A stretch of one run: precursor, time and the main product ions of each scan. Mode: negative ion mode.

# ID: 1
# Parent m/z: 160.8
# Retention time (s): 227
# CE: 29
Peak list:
161.0;268
142.8;164
132.8;546
130.9;495
116.9;999
112.8;127
100.7;215
88.7;155
72.8;266
58.8;115

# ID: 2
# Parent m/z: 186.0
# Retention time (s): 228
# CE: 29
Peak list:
168.0;487
166.8;999
166.0;510
147.9;570
146.9;349
141.0;444
125.0;671
123.9;510
92.9;244
91.8;379

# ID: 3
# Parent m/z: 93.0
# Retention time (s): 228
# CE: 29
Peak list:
92.8;999
61.9;1

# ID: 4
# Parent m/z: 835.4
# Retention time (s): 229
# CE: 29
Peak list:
804.4;71
803.3;999
772.5;17
771.5;202
727.5;11
712.5;24

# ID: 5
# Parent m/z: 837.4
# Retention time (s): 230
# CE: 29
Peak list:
805.4;105
804.4;397
803.5;999
773.5;23
772.5;76
771.4;139
713.4;10
712.4;24

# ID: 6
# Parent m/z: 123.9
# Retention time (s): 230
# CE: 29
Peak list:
123.9;745
105.8;20
104.9;144
95.0;20
92.8;18
90.8;44
79.7;773
79.1;98
61.7;999
59.8;29

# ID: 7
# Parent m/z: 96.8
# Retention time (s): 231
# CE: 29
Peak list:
96.7;999
52.7;30

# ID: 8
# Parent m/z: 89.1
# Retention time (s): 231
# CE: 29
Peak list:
88.7;999
87.8;117

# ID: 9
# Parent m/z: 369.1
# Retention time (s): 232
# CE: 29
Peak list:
178.9;999
160.9;119
148.9;14
143.0;110
130.9;34
125.1;12
118.9;52
112.8;70

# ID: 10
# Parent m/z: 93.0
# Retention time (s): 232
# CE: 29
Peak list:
92.7;999
73.0;2

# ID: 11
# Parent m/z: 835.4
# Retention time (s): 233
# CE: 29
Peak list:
804.5;251
803.4;999
772.5;130
771.5;314
759.6;10
728.5;16
727.4;54
713.5;15
712.4;54

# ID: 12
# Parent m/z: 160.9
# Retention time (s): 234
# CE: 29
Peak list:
160.9;509
132.9;709
130.9;871
130.0;230
116.9;999
112.9;257
100.7;324
96.9;311
88.9;236
72.8;318

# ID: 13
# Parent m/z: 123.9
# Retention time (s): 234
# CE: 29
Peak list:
123.9;293
107.9;10
105.0;47
93.9;16
92.1;15
79.8;442
79.2;205
61.7;999
59.8;17

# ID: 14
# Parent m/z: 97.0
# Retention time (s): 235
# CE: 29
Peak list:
96.7;999
52.7;31

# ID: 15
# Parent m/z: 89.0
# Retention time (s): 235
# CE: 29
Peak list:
88.7;999
87.8;148

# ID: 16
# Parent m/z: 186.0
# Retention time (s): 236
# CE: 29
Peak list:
167.9;496
167.0;999
166.0;402
147.9;328
147.0;368
140.9;452
124.9;505
124.0;363
91.8;283
90.9;239

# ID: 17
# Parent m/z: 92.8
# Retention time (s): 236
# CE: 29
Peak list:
92.8;999
89.9;1
72.9;3
61.0;1

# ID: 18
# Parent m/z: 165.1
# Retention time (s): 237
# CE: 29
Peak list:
165.0;309
149.9;195
148.8;999
146.9;486
136.9;434
135.8;169
133.8;118
132.8;215
120.9;232
92.8;147

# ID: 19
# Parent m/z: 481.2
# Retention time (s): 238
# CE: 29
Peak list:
450.1;146
449.1;999
307.1;75
275.1;53
231.2;22
178.0;10
177.1;14
172.9;51

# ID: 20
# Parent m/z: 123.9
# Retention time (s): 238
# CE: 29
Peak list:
123.9;658
104.9;59
103.9;17
94.7;24
91.8;33
90.7;28
79.7;710
61.7;999
60.8;16
59.7;47

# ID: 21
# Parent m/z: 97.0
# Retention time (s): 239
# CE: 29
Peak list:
96.8;999
68.9;1
52.7;30

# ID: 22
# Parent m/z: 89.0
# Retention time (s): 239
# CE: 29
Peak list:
88.7;999
58.9;1

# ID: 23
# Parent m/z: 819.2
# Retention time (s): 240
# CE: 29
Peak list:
787.3;249
775.4;132
743.4;32
697.3;77
696.4;104
518.2;25
517.3;999
337.2;44
301.2;106
257.1;51

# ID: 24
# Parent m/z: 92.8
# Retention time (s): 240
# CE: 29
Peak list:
92.8;999
59.9;3

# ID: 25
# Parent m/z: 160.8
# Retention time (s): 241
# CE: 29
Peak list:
160.9;403
142.8;165
132.8;655
131.0;498
116.8;999
114.9;167
112.9;205
100.8;265
88.8;166
72.9;310

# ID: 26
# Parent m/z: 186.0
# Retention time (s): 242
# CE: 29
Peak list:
168.0;549
166.9;999
165.9;340
147.9;349
147.0;396
140.9;474
125.0;424
123.8;313
92.8;184
91.9;226

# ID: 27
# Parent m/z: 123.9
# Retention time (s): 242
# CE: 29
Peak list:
123.9;566
104.9;103
96.9;12
90.9;73
79.6;753
61.7;999
59.7;71

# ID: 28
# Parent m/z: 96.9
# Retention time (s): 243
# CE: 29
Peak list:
96.7;999
52.7;27

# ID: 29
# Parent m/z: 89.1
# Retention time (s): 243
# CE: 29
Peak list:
88.7;999
76.1;1

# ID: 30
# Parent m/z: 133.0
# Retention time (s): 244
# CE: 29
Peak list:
132.9;999
114.9;30
114.0;10
100.6;15
88.9;14
87.9;15

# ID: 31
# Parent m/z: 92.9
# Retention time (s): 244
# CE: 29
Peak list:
92.8;999
72.9;4
60.9;3

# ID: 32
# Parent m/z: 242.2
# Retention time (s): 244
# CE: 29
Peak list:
226.1;137
225.0;999
182.1;75
181.1;643

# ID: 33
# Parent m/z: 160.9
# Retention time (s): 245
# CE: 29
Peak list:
161.0;340
142.9;146
132.9;579
130.8;541
116.9;999
113.0;294
100.8;293
96.9;163
88.8;223
72.7;246

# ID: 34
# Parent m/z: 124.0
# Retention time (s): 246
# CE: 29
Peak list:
123.8;553
105.8;17
104.9;118
90.9;30
81.0;22
79.8;632
79.1;255
61.6;999
59.9;37
58.7;22

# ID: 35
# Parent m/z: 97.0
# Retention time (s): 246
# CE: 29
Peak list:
96.8;999
52.7;22

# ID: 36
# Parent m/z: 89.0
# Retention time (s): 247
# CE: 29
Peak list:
88.7;999
58.9;1

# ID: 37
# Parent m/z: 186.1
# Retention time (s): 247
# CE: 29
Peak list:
167.9;428
166.9;999
165.9;326
147.9;275
146.9;338
141.0;376
124.9;436
124.0;264
92.8;188
91.6;202

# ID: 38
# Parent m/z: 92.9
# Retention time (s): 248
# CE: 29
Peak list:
92.8;999
72.0;1

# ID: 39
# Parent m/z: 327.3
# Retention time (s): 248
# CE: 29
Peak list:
309.2;232
292.3;84
291.3;484
239.2;122
229.1;530
221.1;119
211.0;238
201.1;139
172.0;90
170.9;999

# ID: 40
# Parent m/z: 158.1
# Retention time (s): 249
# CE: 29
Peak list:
158.1;999

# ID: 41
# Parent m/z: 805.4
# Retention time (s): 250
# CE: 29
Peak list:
774.4;242
773.4;999
682.4;39

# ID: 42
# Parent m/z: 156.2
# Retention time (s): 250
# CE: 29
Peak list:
156.1;999
137.1;7

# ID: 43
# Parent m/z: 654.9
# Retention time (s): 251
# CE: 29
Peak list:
636.2;21
609.5;13
492.6;12
327.2;999
325.3;13

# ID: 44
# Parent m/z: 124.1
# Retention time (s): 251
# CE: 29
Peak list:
123.9;999
106.9;48
105.9;9
104.9;100
104.2;22
90.9;75
80.8;30
79.6;360
61.7;321
59.9;58

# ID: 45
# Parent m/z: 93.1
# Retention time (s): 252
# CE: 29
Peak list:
92.7;999
91.8;54

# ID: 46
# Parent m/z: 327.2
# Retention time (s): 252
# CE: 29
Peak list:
309.2;338
292.2;122
291.1;766
239.1;165
230.1;108
229.1;999
221.1;172
211.0;496
209.0;162
171.0;513

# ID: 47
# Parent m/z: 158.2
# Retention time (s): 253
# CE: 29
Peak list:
158.1;999
157.2;185

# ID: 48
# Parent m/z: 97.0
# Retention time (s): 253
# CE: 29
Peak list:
96.6;999
52.6;28

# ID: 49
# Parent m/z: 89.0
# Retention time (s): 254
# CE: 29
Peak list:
88.8;999
87.9;171

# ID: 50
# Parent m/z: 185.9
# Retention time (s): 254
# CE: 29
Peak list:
168.0;353
167.0;999
166.0;473
147.8;299
147.0;337
141.1;193
124.9;309
124.0;278
115.9;201
91.7;163

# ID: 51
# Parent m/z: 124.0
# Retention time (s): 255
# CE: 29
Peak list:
123.8;732
104.8;64
96.6;100
92.5;28
90.8;70
80.9;49
79.6;771
78.0;15
61.8;999

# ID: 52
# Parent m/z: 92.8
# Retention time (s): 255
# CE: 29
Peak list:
92.8;999
90.9;2
72.9;2
71.9;1

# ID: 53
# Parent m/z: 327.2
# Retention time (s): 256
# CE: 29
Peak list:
310.3;123
309.1;811
308.4;246
292.2;125
291.2;661
229.2;313
210.9;216
201.0;306
172.0;110
171.0;999

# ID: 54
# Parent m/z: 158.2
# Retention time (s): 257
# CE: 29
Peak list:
158.1;999
157.1;170

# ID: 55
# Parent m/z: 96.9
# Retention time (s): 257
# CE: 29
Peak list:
96.7;999
52.8;32

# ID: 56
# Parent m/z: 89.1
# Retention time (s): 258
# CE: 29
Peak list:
88.8;999
87.9;144

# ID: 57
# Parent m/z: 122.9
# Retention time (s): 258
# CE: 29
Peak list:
122.8;999
105.0;16
104.1;15
90.8;41
90.1;8
84.9;9
78.9;8
77.8;18
59.8;20
58.7;16

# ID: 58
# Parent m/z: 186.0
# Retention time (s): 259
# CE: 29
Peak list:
168.0;624
166.8;999
165.8;412
147.9;452
146.8;427
141.0;330
125.0;246
123.8;346
92.8;233
91.9;282

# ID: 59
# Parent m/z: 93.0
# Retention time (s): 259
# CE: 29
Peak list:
92.8;999
91.7;74

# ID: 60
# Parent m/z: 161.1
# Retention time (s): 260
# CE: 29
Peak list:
161.0;303
142.9;186
133.0;394
130.9;584
116.7;999
112.8;161
100.7;281
96.8;287
88.8;218
72.7;257

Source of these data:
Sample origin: Nicotiana tabacum
Run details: strain: White Burley; material: leaf; method: LC-MS negative ion mode, Thermo LTQ
Dataset: M-CMV infected Nicotiana tabacum
